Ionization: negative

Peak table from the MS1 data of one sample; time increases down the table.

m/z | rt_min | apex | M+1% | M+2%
453.785 | 18.04 | 4.2e1 | - | -
182.894 | 18.04 | 3.1e1 | - | -
352.848 | 18.05 | 3.4e1 | - | -
654.617 | 18.05 | 2.2e1 | - | -
554.701 | 18.05 | 1.8e1 | - | -
482.688 | 18.05 | 1.2e1 | - | -
146.937 | 18.05 | 8.3e1 | - | -
173.871 | 18.05 | 6.9e1 | - | -
379.788 | 18.05 | 3.1e1 | - | -
414.754 | 18.05 | 2.6e1 | - | -
609.674 | 18.05 | 2.5e1 | - | -
794.530 | 18.05 | 1.9e1 | - | -
788.547 | 18.05 | 1.3e1 | - | -
174.876 | 18.06 | 4.9e1 | - | -
129.879 | 18.07 | 2.7e1 | - | -
564.667 | 18.07 | 2.2e1 | - | -
207.828 | 18.07 | 2.1e1 | - | -
146.889 | 18.07 | 1.9e1 | - | -
572.690 | 18.07 | 1.8e1 | - | -
704.622 | 18.07 | 1.4e1 | - | -
439.724 | 18.07 | 1.3e1 | - | -
297.823 | 18.08 | 3.2e1 | - | -
671.627 | 18.08 | 2.8e1 | - | -
459.744 | 18.08 | 2.2e1 | - | -
573.679 | 18.08 | 1.1e1 | - | -
435.724 | 18.09 | 1.7e1 | - | -
215.862 | 18.09 | 1.5e1 | - | -
255.825 | 18.09 | 1.3e1 | - | -
568.692 | 18.10 | 3.2e1 | - | -
730.546 | 18.10 | 9.1e0 | - | -
605.675 | 18.10 | 1.9e1 | - | -
103.917 | 18.10 | 1.9e1 | - | -
305.857 | 18.10 | 1.2e1 | - | -
420.784 | 18.11 | 2.3e1 | - | -
533.713 | 18.11 | 1.9e1 | - | -
513.684 | 18.11 | 1.4e1 | - | -
219.872 | 18.11 | 1.4e1 | - | -
307.859 | 18.12 | 6.2e1 | - | -
615.680 | 18.12 | 2.6e1 | - | -
391.796 | 18.12 | 1.2e1 | - | -
